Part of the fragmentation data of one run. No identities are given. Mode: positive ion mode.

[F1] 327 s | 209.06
```
105.0337; 100
121.1016; 3
135.1168; 3
149.1319; 3
173.1328; 3
179.0009; 14
197.0117; 62
```

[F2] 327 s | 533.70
```
105.0338; 100
106.0371; 7
163.0751; 64
164.0786; 8
197.0119; 11
209.0644; 4
215.0226; 4
295.0848; 4
301.1086; 6
341.0688; 4
381.1002; 27
382.1037; 6
399.1108; 15
400.1140; 3
503.1368; 65
504.1400; 23
521.1475; 5
```

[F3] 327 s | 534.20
```
105.0338; 100
106.0371; 17
163.0752; 59
164.0786; 15
197.0119; 11
215.0224; 3
301.1093; 3
381.1003; 22
382.1036; 12
399.1115; 11
400.1147; 8
503.1369; 45
504.1404; 41
505.1425; 11
```

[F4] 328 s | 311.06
```
105.0338; 22
107.0495; 3
107.0856; 4
109.1013; 10
119.0852; 4
123.1165; 3
130.9789; 30
137.0956; 3
148.9896; 10
149.1318; 4
150.9842; 33
151.1113; 3
182.9737; 17
191.0147; 15
194.9737; 5
195.1386; 3
200.9838; 9
209.0259; 19
209.1161; 5
212.9839; 37
235.0049; 35
237.1116; 5
253.0156; 100
275.2007; 10
293.0476; 4
293.2098; 9
311.0572; 10
```

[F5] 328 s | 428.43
```
105.0336; 100
106.0372; 36
107.0858; 11
158.1048; 8
163.0751; 79
164.0790; 41
179.0000; 9
197.0120; 74
198.0151; 16
262.1300; 9
296.0888; 13
306.0724; 13
309.2784; 93
382.1049; 41
400.1147; 47
```

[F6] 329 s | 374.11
```
105.0338; 100
106.0372; 4
163.0752; 56
177.0909; 5
220.9925; 5
243.0137; 3
261.0232; 30
301.0549; 6
319.0645; 6
```

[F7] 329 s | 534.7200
```
105.0338; 100
106.0371; 23
163.0750; 62
164.0786; 19
197.0119; 10
215.0222; 5
302.1122; 5
381.0998; 16
382.1034; 16
383.1026; 8
399.1122; 11
400.1148; 9
401.1170; 5
503.1363; 27
504.1405; 38
505.1421; 33
506.1423; 4
507.1332; 5
```

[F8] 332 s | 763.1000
```
146.9814; 16
189.1121; 4
203.0439; 4
221.0540; 7
227.1279; 4
321.1426; 34
365.1347; 14
421.2320; 100
```

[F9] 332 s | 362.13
```
105.0337; 100
106.0371; 12
163.0751; 63
164.0784; 31
165.0808; 20
179.0013; 7
197.0118; 15
215.0227; 5
301.0373; 5
319.0479; 6
```

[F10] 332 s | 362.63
```
105.0337; 100
106.0370; 17
163.0751; 56
164.0785; 27
165.0809; 15
179.0012; 6
197.0119; 16
215.0220; 5
301.0379; 5
319.0483; 6
```

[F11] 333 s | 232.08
```
105.0337; 100
163.0751; 8
179.0012; 10
197.0118; 54
215.0223; 21
```

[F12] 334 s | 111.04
```
102.7566; 100
```

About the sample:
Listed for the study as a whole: Homo sapiens, Felis catus
Instrument: qExactive
Run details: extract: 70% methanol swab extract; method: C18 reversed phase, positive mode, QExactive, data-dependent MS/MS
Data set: Fermentation Festival Samples GNPS
